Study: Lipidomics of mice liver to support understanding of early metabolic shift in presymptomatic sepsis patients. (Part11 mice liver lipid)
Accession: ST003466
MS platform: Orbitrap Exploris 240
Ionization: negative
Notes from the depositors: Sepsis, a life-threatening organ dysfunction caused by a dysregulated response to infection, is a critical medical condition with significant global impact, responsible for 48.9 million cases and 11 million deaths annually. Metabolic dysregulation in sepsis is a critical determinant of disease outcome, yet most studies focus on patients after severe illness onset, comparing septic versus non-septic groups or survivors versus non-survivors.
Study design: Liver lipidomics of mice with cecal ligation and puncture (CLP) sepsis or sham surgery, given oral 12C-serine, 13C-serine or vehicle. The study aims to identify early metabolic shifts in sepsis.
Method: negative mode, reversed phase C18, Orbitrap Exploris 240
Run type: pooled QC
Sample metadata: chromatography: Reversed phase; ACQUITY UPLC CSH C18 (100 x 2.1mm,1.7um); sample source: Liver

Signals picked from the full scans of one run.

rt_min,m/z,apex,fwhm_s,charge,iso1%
4.45,576.863,2.5e5,12,-,-
4.45,798.101,2.3e5,4,-,-
4.45,720.993,1.8e5,5,-,-
4.46,767.988,9.8e5,5,1,47
4.46,755.961,7.1e5,6,1,60
4.46,753.964,5.8e5,6,1,56
4.46,654.302,4.2e5,5,1,26
4.46,737.013,2.6e5,5,-,-
4.46,825.003,2.3e5,6,-,-
4.46,780.045,2.1e5,4,-,-
4.46,771.107,2.0e5,5,-,-
4.46,834.034,1.8e5,5,-,-
4.46,786.999,1.7e5,10,-,-
4.47,695.130,9.1e5,5,1,53
4.47,706.024,1.7e5,5,-,-
4.48,618.477,5.0e5,5,1,38
4.49,564.344,7.4e5,5,1,36
4.49,574.451,2.3e5,5,1,32
4.49,803.143,2.1e5,5,-,-
4.51,207.837,2.8e5,11,-,-
4.51,205.840,2.5e5,4,-,-
4.51,249.978,2.4e5,3,-,-
4.51,215.868,2.1e5,3,-,-
4.51,235.926,1.9e5,3,-,-
4.54,256.955,6.3e5,18,-,-
4.55,519.103,7.5e5,7,1,47
4.56,789.144,9.5e5,5,1,72
4.56,877.118,1.8e5,6,1,74
4.57,210.950,6.7e5,17,-,-
4.57,645.130,2.0e5,7,1,56
4.58,221.025,3.1e5,15,-,-
4.59,725.122,8.4e5,9,1,61
4.60,848.058,1.2e6,5,1,71
4.60,858.087,8.6e5,5,1,71
4.60,744.047,3.3e5,5,1,59
4.60,219.845,3.2e5,13,-,-
4.60,822.166,2.3e5,7,1,78
4.60,736.016,2.2e5,8,-,-
4.60,221.842,2.2e5,13,-,-
4.60,734.018,2.1e5,7,-,-
4.61,669.120,8.8e5,16,1,62
4.62,579.070,8.5e5,14,1,56
4.62,795.147,4.0e5,8,1,72
4.63,618.477,1.7e5,6,-,-
4.65,341.049,2.9e5,13,-,-
4.66,299.002,2.3e5,18,-,-
4.67,881.518,2.1e5,5,1,51
4.68,695.130,6.1e5,2,1,56
4.70,917.170,3.6e5,3,-,-
4.70,897.081,2.7e5,3,-,-
4.72,203.074,1.5e6,6,-,-
4.72,839.173,8.6e5,6,-,-
4.72,823.185,7.5e5,9,-,-
4.73,902.114,1.6e6,6,1,63
4.73,857.115,1.5e6,6,1,79
4.73,805.293,1.2e6,5,-,-
4.73,837.175,9.7e5,6,-,-
4.73,440.888,7.3e5,6,-,-
4.73,310.931,5.8e5,8,-,-
4.73,502.859,4.3e5,7,-,-
4.74,828.196,1.7e6,6,-,-
4.74,805.096,1.5e6,6,-,-
4.74,805.118,1.1e6,6,-,-
4.74,783.187,1.1e6,5,1,80
4.74,227.492,8.6e5,5,-,-
4.74,872.186,7.2e5,5,-,-
4.74,847.161,6.6e5,12,-,-
4.76,901.080,1.3e6,6,-,-
4.76,581.140,1.1e6,5,-,-
4.76,923.141,1.1e6,10,1,89
4.76,243.053,8.6e5,5,-,-
4.76,847.206,6.9e5,7,-,-
4.76,886.123,6.8e5,7,-,-
4.76,200.802,6.6e5,5,-,-
4.76,840.173,6.1e5,8,-,-
4.76,288.936,5.9e5,9,-,-
4.76,201.052,4.8e5,6,-,-
4.77,838.175,1.4e6,5,-,-
4.77,871.184,8.1e5,6,-,-
4.77,941.147,6.4e5,10,1,69
4.77,507.121,6.0e5,6,-,-
4.78,874.105,3.6e5,4,-,-
4.80,917.168,3.0e5,5,-,-
4.81,922.028,2.8e5,12,-,-
4.81,848.163,2.3e5,5,-,-
4.81,715.126,2.3e5,3,-,-
4.83,894.082,1.6e6,14,1,56
4.83,892.084,1.5e6,14,1,71
4.83,893.155,9.1e5,5,1,83
4.83,904.116,5.1e5,5,-,-
4.83,942.068,2.6e5,5,1,73
4.83,940.162,2.6e5,3,-,-
4.83,918.032,2.4e5,3,-,-
4.83,906.065,2.2e5,10,-,-
4.83,847.088,1.8e5,4,-,-
4.84,819.517,1.0e6,6,1,54
4.84,859.111,3.6e5,4,-,-
4.84,920.029,3.6e5,5,-,-
4.84,939.161,2.0e5,4,-,-
4.85,695.129,7.6e5,4,1,45
4.89,940.088,3.2e5,6,-,-
4.89,905.066,2.6e5,6,-,-
4.89,730.178,2.3e5,7,1,73
4.89,576.863,2.2e5,11,-,-
4.90,934.067,4.0e5,6,1,81
4.90,201.071,3.9e5,5,-,-
4.90,843.035,3.1e5,3,-,-
4.90,227.495,2.6e5,5,-,-
4.91,653.088,8.2e5,5,1,60
4.91,717.105,7.8e5,5,1,63
4.91,791.047,3.1e5,3,-,-
4.91,325.184,3.0e5,27,-,-
4.91,974.020,2.4e5,5,-,-
4.91,908.976,2.3e5,5,-,-
4.91,879.039,1.9e5,4,-,-
4.92,857.131,1.8e6,6,1,76
4.92,878.115,1.7e6,5,1,86
4.92,581.050,8.2e5,5,1,52
4.92,955.095,7.0e5,4,1,59
4.92,919.165,5.2e5,7,1,85
4.92,787.148,5.0e5,5,1,68
4.92,871.008,4.0e5,5,1,53
4.92,203.082,3.9e5,5,-,-
4.92,965.990,2.8e5,5,1,64
4.92,880.037,2.5e5,3,-,-
4.92,963.990,2.5e5,5,-,-
4.92,816.142,2.4e5,5,-,-
4.92,719.147,2.4e5,5,-,-
4.92,841.035,2.1e5,5,-,-
4.92,445.084,1.6e5,10,-,-
4.93,806.134,1.3e6,5,1,80
4.93,924.038,1.1e6,6,1,80
4.93,905.980,6.6e5,6,1,51
4.93,869.010,3.6e5,6,1,76
4.93,849.111,3.4e5,4,-,-
4.93,850.113,3.1e5,3,-,-
4.93,872.067,3.0e5,6,1,86
4.93,819.149,2.8e5,5,-,-
4.93,656.069,2.8e5,4,-,-
4.93,815.140,2.5e5,5,-,-
4.93,918.089,2.2e5,7,-,-
4.93,802.134,2.1e5,6,1,65
4.93,921.029,2.1e5,12,-,-
4.93,948.118,2.0e5,6,-,-
4.93,638.833,2.0e5,12,-,-
4.93,973.099,2.0e5,5,-,-
4.94,976.020,2.6e5,6,-,-
4.95,903.979,5.6e5,5,1,65
4.95,235.926,3.0e5,3,-,-
4.95,939.092,2.5e5,6,-,-
4.95,888.053,2.5e5,10,-,-
4.95,936.065,2.5e5,4,-,-
4.95,891.098,2.3e5,6,-,-
4.96,860.113,2.6e5,3,-,-
4.96,889.101,2.6e5,4,-,-
4.96,655.066,2.4e5,5,-,-
4.96,890.099,2.4e5,6,-,-
4.96,979.129,2.3e5,5,-,-
4.97,798.528,2.8e5,8,-,-
4.98,920.032,2.0e5,5,-,-
4.99,794.173,4.5e5,6,-,-
4.99,739.156,2.1e5,6,1,56
5.00,793.168,5.4e5,5,-,-
5.03,784.492,3.1e5,6,1,54
5.03,669.120,2.5e5,5,1,60
5.03,848.057,2.4e5,5,1,74
5.04,829.134,5.7e5,7,1,70
5.04,341.049,2.6e5,14,1,14
5.07,848.544,5.1e5,7,1,51
5.08,919.077,3.7e5,5,1,75
5.08,917.098,2.2e5,5,1,87
5.09,803.105,8.2e5,5,1,74
5.09,727.108,4.3e5,16,-,-
5.09,859.129,3.7e5,9,1,80
5.09,894.156,3.0e5,6,1,76
5.09,839.082,2.5e5,5,1,63
5.09,1067.115,2.0e5,6,1,87
5.09,903.159,1.8e5,6,1,88
5.10,953.122,1.3e6,6,1,94
5.10,817.157,7.0e5,14,-,-
5.10,818.158,6.0e5,6,1,83
5.10,849.111,5.0e5,5,1,75
5.10,893.155,3.0e5,7,-,-
5.10,1069.101,2.3e5,7,1,89
5.10,990.099,2.2e5,5,-,-
5.10,989.099,2.0e5,5,-,-
5.10,655.065,1.9e5,5,-,-
5.11,704.026,1.4e6,7,1,54
5.11,745.112,7.1e5,7,1,63
5.11,728.108,6.8e5,7,1,59
5.11,588.467,6.6e5,6,1,37
5.11,999.129,5.3e5,5,1,93
5.11,221.843,2.6e5,16,-,-
5.11,991.096,2.5e5,5,1,64
5.11,693.997,2.2e5,7,1,61
5.11,769.148,1.7e5,6,1,77
5.12,724.083,1.0e6,6,1,58
5.12,219.845,3.8e5,14,-,-
5.12,764.037,3.2e5,7,1,66
5.12,718.047,2.7e5,7,1,36
